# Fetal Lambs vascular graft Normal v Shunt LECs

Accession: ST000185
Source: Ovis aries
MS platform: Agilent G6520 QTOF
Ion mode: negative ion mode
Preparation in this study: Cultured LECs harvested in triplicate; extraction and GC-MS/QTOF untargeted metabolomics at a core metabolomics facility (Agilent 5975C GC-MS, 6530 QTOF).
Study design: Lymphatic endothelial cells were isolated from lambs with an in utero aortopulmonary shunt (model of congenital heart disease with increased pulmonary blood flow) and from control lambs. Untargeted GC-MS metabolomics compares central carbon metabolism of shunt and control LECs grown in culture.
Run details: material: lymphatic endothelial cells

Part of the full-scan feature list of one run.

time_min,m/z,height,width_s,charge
9.64,1025.260,2.0e3,86,-
9.64,201.111,1.3e3,13,-
9.68,1066.903,1.7e3,10,-
9.71,274.792,3.2e3,172,-
9.71,788.440,1.9e3,67,-
9.71,1048.236,1.5e3,60,-
9.73,878.360,1.3e3,12,-
9.81,1036.237,1.5e3,188,-
9.81,1069.556,1.5e3,36,-
9.82,192.882,1.4e3,28,-
9.84,959.974,2.5e3,121,-
9.84,968.808,1.7e3,14,-
9.84,388.829,1.3e3,16,-
9.89,755.985,2.1e3,133,-
9.91,218.922,1.3e3,16,-
9.92,1125.505,1.3e3,9,-
9.96,201.802,2.1e3,54,-
9.97,390.713,1.7e3,27,-
10.02,131.047,2.4e3,19,-
10.02,245.043,1.6e3,30,-
10.04,857.975,2.9e3,111,-
10.09,173.103,1.5e3,32,-
10.09,291.200,1.3e3,39,-
10.09,1066.884,1.3e3,14,-
10.11,705.488,1.5e3,13,-
10.12,1034.990,1.9e3,101,-
10.12,968.819,1.4e3,21,-
10.14,706.488,2.0e3,20,-
10.16,1005.981,1.7e3,109,-
10.17,164.836,3.3e3,75,-
10.17,733.466,1.8e3,8,-
10.17,186.918,1.7e3,23,-
10.17,1036.033,1.3e3,28,-
10.19,144.067,1.6e3,73,-
10.22,187.041,4.1e3,8,-
10.22,146.082,3.5e3,7,-
10.24,278.060,1.7e3,4,-
10.24,213.889,1.3e3,21,-
10.26,361.866,4.3e3,4,-
10.26,250.835,3.3e3,3,-
10.26,419.824,3.2e3,5,-
10.26,359.869,3.2e3,5,-
10.26,301.911,2.5e3,5,-
10.26,245.950,2.1e3,5,-
10.26,322.855,2.0e3,5,-
10.27,278.829,4.0e3,5,-
10.27,243.953,2.7e3,6,-
10.27,192.997,1.5e3,5,-
10.27,160.914,1.5e3,4,-
10.29,866.007,4.7e3,46,-
10.29,207.975,4.5e3,7,-
10.29,265.934,2.7e3,6,-
10.29,324.920,2.7e3,5,-
10.29,310.905,2.4e3,4,-
10.29,189.039,1.8e3,5,-
10.29,207.005,1.7e3,4,-
10.31,104.954,3.7e3,6,-
10.31,416.951,3.2e3,7,-
10.31,286.090,3.2e3,7,-
10.31,334.951,3.0e3,7,-
10.31,237.091,2.9e3,12,-
10.31,252.947,2.5e3,6,-
10.31,406.924,1.7e3,5,-
10.31,488.924,1.6e3,9,-
10.32,266.962,4.1e3,11,-
10.32,428.017,3.9e3,15,-
10.32,218.005,3.2e3,10,-
10.32,498.954,3.0e3,6,-
10.32,300.007,3.0e3,10,-
10.32,346.013,2.7e3,6,-
10.32,580.956,2.4e3,11,-
10.32,454.927,2.0e3,4,-
10.32,306.952,2.0e3,8,-
10.32,566.945,1.8e3,4,-
10.32,289.977,1.7e3,11,-
10.32,268.960,1.4e3,13,-
10.32,338.935,1.3e3,11,-
10.34,278.025,3.4e3,9,-
10.34,300.105,2.9e3,8,-
10.34,590.989,2.7e3,6,-
10.34,372.928,2.1e3,19,-
10.34,349.997,2.1e3,9,-
10.34,382.011,2.0e3,11,-
10.34,499.986,1.7e3,8,-
10.36,430.969,4.7e3,11,-
10.36,512.970,4.1e3,17,-
10.36,431.999,2.6e3,10,-
10.36,198.975,2.4e3,26,-
10.36,443.055,2.3e3,10,-
10.36,464.012,2.2e3,10,-
10.36,514.000,2.0e3,10,-
10.36,850.933,2.0e3,8,-
10.36,662.954,1.8e3,12,-
10.36,484.980,1.7e3,11,-
10.36,290.923,1.7e3,18,-
10.37,524.030,4.9e3,11,-
10.37,364.979,2.4e3,16,-
10.37,446.980,2.3e3,16,-
10.37,361.056,2.1e3,5,-
10.37,711.986,2.0e3,15,-
10.37,470.958,1.8e3,12,-
10.37,525.052,1.7e3,9,-
10.37,932.919,1.7e3,6,-
10.37,282.975,1.6e3,7,-
10.37,222.937,1.6e3,20,-
10.37,546.016,1.6e3,7,-
10.37,866.950,1.4e3,46,-
10.37,1014.922,1.3e3,28,-
10.39,280.978,4.8e3,17,-
10.39,526.987,4.2e3,19,-
10.39,283.264,4.0e3,162,-
10.39,688.032,3.0e3,11,-
10.39,629.990,2.0e3,11,-
10.39,750.943,1.9e3,5,-
10.39,770.011,1.8e3,10,-
10.39,417.036,1.6e3,6,-
10.39,583.990,1.4e3,8,-
10.39,651.970,1.4e3,8,-
10.41,620.042,4.9e3,12,-
10.41,396.026,4.3e3,11,-
10.41,702.041,3.8e3,9,-
10.41,608.983,3.3e3,20,-
10.41,782.987,3.3e3,4,-
10.41,478.028,3.2e3,12,-
10.41,594.971,3.1e3,26,-
10.41,644.002,2.9e3,10,-
10.41,784.014,1.9e3,8,-
10.41,560.029,1.9e3,8,-
10.41,779.986,1.5e3,5,-
10.41,528.980,1.5e3,16,-
10.41,722.927,1.4e3,8,-
10.42,562.001,2.5e3,10,-
10.42,857.949,1.5e3,5,-
10.42,610.975,1.4e3,9,-
10.44,807.992,2.9e3,30,-
10.44,248.994,2.2e3,7,-
10.44,740.943,2.0e3,21,-
10.44,784.938,1.8e3,22,-
10.44,706.959,1.8e3,6,-
10.44,793.978,1.7e3,15,-
10.46,224.024,2.7e3,57,-
10.46,725.996,2.6e3,12,-
10.46,822.942,1.7e3,44,-
10.46,978.956,1.4e3,15,-
10.46,678.955,1.4e3,8,-
10.46,971.976,1.3e3,25,-
10.47,386.943,2.8e3,34,-
10.47,768.975,2.3e3,6,-
10.47,758.952,2.1e3,12,-
10.47,1028.940,1.5e3,12,-
10.47,479.993,1.5e3,5,-
10.47,444.085,1.4e3,13,-
10.47,847.954,1.3e3,25,-
10.47,256.236,1.3e3,26,-
10.49,552.035,4.2e3,52,-
10.49,984.995,2.9e3,48,-
10.49,304.940,2.4e3,28,-
10.49,754.956,2.0e3,24,-
10.49,662.944,1.7e3,23,-
10.49,434.952,1.7e3,7,-
10.49,857.957,1.5e3,5,-
10.49,900.927,1.4e3,26,-
10.49,730.930,1.4e3,15,-
10.49,880.966,1.3e3,10,-
10.49,199.170,1.3e3,31,-
10.51,995.998,2.3e3,67,-
10.51,690.970,2.2e3,19,-
10.51,697.981,1.7e3,32,-
10.51,620.978,1.3e3,6,-
10.52,844.961,3.7e3,65,-
10.52,797.023,3.6e3,34,-
10.52,1008.947,2.0e3,14,-
10.52,389.028,2.0e3,35,-
10.52,831.948,1.7e3,42,-
10.52,471.028,1.5e3,48,-
10.52,552.991,1.3e3,10,-
10.54,926.963,2.6e3,53,-
10.54,1034.952,1.8e3,33,-
10.54,840.937,1.6e3,18,-
10.54,928.936,1.6e3,6,1
10.54,1066.975,1.5e3,13,-
10.54,553.027,1.3e3,15,-
10.54,201.023,1.3e3,8,-
10.54,934.922,1.3e3,33,-
10.56,783.000,3.8e3,9,-
10.56,606.011,2.3e3,10,-
10.56,643.984,2.0e3,53,-
10.56,658.957,1.8e3,10,-
10.56,1034.942,1.7e3,10,-
10.56,1040.013,1.6e3,30,-
10.56,779.988,1.6e3,8,-
10.56,798.927,1.4e3,19,-
10.56,918.932,1.3e3,17,-
10.57,538.024,3.4e3,38,-
10.57,657.995,2.3e3,57,-
10.57,786.921,1.9e3,68,-
10.57,878.990,1.6e3,13,-
10.57,914.929,1.3e3,23,-
10.57,755.968,1.3e3,10,-
10.59,854.918,2.0e3,10,-
10.59,739.992,2.0e3,36,-
10.59,772.945,1.9e3,11,-
10.59,765.987,1.6e3,7,-
10.59,1006.932,1.5e3,50,-
10.59,640.949,1.4e3,14,-
10.59,712.937,1.3e3,15,-
10.61,762.960,4.7e3,69,-
10.61,576.996,3.1e3,18,-
10.61,716.022,2.1e3,30,-
10.61,725.978,2.1e3,36,-
10.61,826.923,1.8e3,30,-
10.61,908.922,1.7e3,28,-
10.61,756.937,1.5e3,58,-
10.61,179.012,1.3e3,12,-
10.61,948.928,1.3e3,23,-
10.62,308.099,4.7e3,22,-
10.62,680.957,4.7e3,74,-
10.62,902.999,4.1e3,48,-
10.62,898.935,3.3e3,66,-
10.62,577.001,3.2e3,58,-
10.62,857.940,1.7e3,8,-
10.62,702.948,1.7e3,14,-
10.62,683.961,1.6e3,22,-
10.62,850.957,1.5e3,10,-
10.62,758.940,1.5e3,32,-
10.62,978.939,1.5e3,7,-
10.62,804.928,1.4e3,17,-
10.64,994.948,3.1e3,58,-
10.64,846.968,3.1e3,59,-
10.64,942.950,2.0e3,32,-
10.64,219.855,1.9e3,42,-
10.64,784.949,1.7e3,19,-
10.64,775.939,1.5e3,37,-
10.64,876.934,1.3e3,26,-
10.66,306.026,4.6e3,63,-
10.66,783.007,4.1e3,42,-
10.66,1076.947,2.0e3,31,-
10.66,1062.928,1.9e3,51,-
10.66,794.937,1.5e3,14,-
10.66,1058.902,1.5e3,34,-
10.66,770.948,1.5e3,25,-
10.66,746.935,1.4e3,18,-
10.66,1100.917,1.4e3,28,-
10.66,711.971,1.4e3,15,-
10.66,1134.961,1.4e3,27,-
10.66,622.921,1.3e3,26,-
10.67,970.985,3.8e3,49,-
10.67,768.992,2.7e3,15,-
10.67,936.923,2.1e3,24,-
10.67,171.137,1.9e3,79,-
10.67,390.101,1.5e3,20,-
10.67,852.925,1.3e3,16,-
10.69,912.950,4.1e3,61,-
10.69,856.935,2.5e3,12,-
10.69,832.953,2.4e3,63,-
10.69,1004.898,1.8e3,10,-
10.69,962.911,1.6e3,17,-
10.69,932.940,1.5e3,13,-
10.69,1086.913,1.5e3,24,-
10.69,688.948,1.5e3,21,-
10.69,740.958,1.4e3,11,-
10.69,702.965,1.3e3,19,-
10.69,1028.926,1.3e3,24,-
10.69,688.001,1.3e3,8,-
10.69,360.005,1.3e3,13,-
10.71,764.972,4.5e3,66,1
10.71,778.978,4.4e3,64,-
10.71,374.015,3.6e3,49,-
10.71,884.943,3.2e3,50,-
10.71,860.970,3.1e3,56,1
10.71,672.974,2.6e3,22,-
10.71,850.976,1.8e3,16,-
10.71,1018.921,1.7e3,34,-
10.71,691.970,1.5e3,31,-
10.71,1120.951,1.5e3,16,-
10.71,479.979,1.4e3,26,-
10.71,751.950,1.3e3,21,-
10.71,169.012,1.3e3,21,-
10.72,143.021,3.3e3,74,-
10.72,924.934,1.9e3,35,-
10.72,772.936,1.8e3,11,-
10.72,1048.927,1.7e3,36,-
10.72,914.935,1.7e3,44,-
10.72,1024.939,1.6e3,37,-
10.74,874.966,3.8e3,64,1
10.74,1038.959,2.2e3,49,-
10.74,818.937,1.8e3,28,-
10.74,857.950,1.6e3,29,-
10.74,779.999,1.6e3,29,-
10.74,927.959,1.3e3,9,-
10.76,591.008,4.1e3,63,-
10.76,128.004,3.5e3,56,-
10.76,952.935,2.5e3,62,-
10.76,749.946,1.8e3,66,-
10.76,821.982,1.6e3,19,-
10.76,524.012,1.5e3,13,-
10.76,221.851,1.5e3,26,-
10.76,674.943,1.4e3,27,-
10.76,620.970,1.3e3,18,-
10.76,803.943,1.3e3,63,-
10.76,896.911,1.3e3,26,-
10.77,792.967,4.5e3,68,-
10.77,1052.981,2.5e3,35,-
10.77,983.987,2.2e3,70,-
10.77,561.983,2.2e3,61,-
10.77,300.962,2.0e3,11,-
10.77,434.949,1.8e3,20,-
10.77,928.945,1.7e3,47,-
10.77,845.951,1.6e3,51,-
10.77,572.954,1.4e3,11,-
10.77,708.939,1.3e3,41,-
10.77,978.942,1.3e3,10,-
10.77,809.939,1.3e3,15,-
10.79,628.966,4.8e3,72,-
10.79,768.987,2.7e3,19,-
10.79,575.997,2.5e3,69,-
10.79,1008.961,1.9e3,24,-
10.79,840.927,1.7e3,20,-
10.79,1004.916,1.7e3,49,-
10.79,695.954,1.3e3,25,-
10.81,816.934,3.8e3,69,-
10.81,615.984,1.5e3,52,-
10.81,755.969,1.4e3,23,-
10.82,710.967,4.8e3,67,1
10.82,248.994,3.0e3,38,-
10.82,850.963,1.8e3,18,-
10.82,716.009,1.8e3,7,-
10.82,804.937,1.5e3,38,-
10.82,886.928,1.4e3,45,-
10.82,869.918,1.4e3,6,-
10.84,830.948,4.8e3,67,-
10.84,672.984,2.6e3,33,-
10.84,346.018,2.3e3,41,-
10.84,688.961,1.4e3,13,-
10.86,456.020,3.8e3,41,-
10.86,802.942,3.6e3,68,-
10.86,300.958,2.2e3,26,-
10.86,667.946,2.0e3,27,-
10.86,754.971,1.9e3,15,-
10.86,1040.022,1.7e3,17,-
10.86,836.950,1.6e3,9,-
10.87,273.128,4.6e3,33,-
10.87,221.020,4.5e3,112,-
10.87,750.959,3.0e3,64,-
10.87,654.950,2.4e3,28,-
10.87,606.004,2.1e3,46,-
10.87,681.956,1.9e3,52,-
10.87,760.940,1.8e3,11,-
10.87,812.911,1.5e3,21,-
10.87,1066.974,1.3e3,7,-
10.87,173.104,1.3e3,9,-
10.89,352.946,1.9e3,21,-
10.91,1076.933,1.6e3,13,-
10.91,608.957,1.5e3,7,-
10.91,855.950,1.5e3,5,-
10.91,1072.910,1.5e3,16,-
10.91,878.988,1.4e3,8,-
10.91,978.933,1.3e3,23,-
10.91,730.920,1.3e3,8,-
10.92,292.009,2.2e3,35,-
10.92,938.934,2.0e3,61,1
10.92,990.908,1.8e3,50,-
10.92,60.017,1.7e3,78,-
10.92,868.922,1.7e3,65,1
10.92,889.972,1.6e3,36,-
10.92,640.952,1.5e3,11,-
10.92,741.944,1.3e3,38,-
10.92,946.937,1.3e3,8,-
10.92,307.027,1.3e3,33,-
10.94,736.952,2.0e3,11,-
10.94,828.926,1.8e3,15,-
10.94,789.941,1.6e3,62,-
10.94,674.954,1.4e3,19,-
10.94,647.961,1.3e3,8,-
10.96,870.937,3.3e3,67,1
10.96,1008.953,1.8e3,15,-
10.96,722.939,1.7e3,61,-
10.96,765.983,1.7e3,22,-
10.96,201.025,1.5e3,39,-
10.96,948.909,1.4e3,21,-
10.96,707.945,1.4e3,22,-
10.96,572.954,1.3e3,10,-
10.96,761.930,1.3e3,28,-
10.96,823.943,1.3e3,16,-
10.97,854.919,2.1e3,68,-
10.97,936.915,2.1e3,38,-
10.97,1034.941,1.6e3,25,-
10.97,620.975,1.4e3,10,-
10.97,1044.902,1.4e3,44,-
10.97,992.918,1.4e3,25,-
10.97,697.983,1.3e3,14,-
10.99,280.974,1.6e3,10,-
10.99,444.980,1.5e3,27,-
10.99,784.937,1.4e3,10,-
10.99,1058.889,1.3e3,5,-
10.99,715.949,1.3e3,6,-
10.99,1032.926,1.3e3,18,-
10.99,798.918,1.3e3,20,-
11.01,207.007,2.1e3,73,-
11.01,667.944,1.8e3,38,-
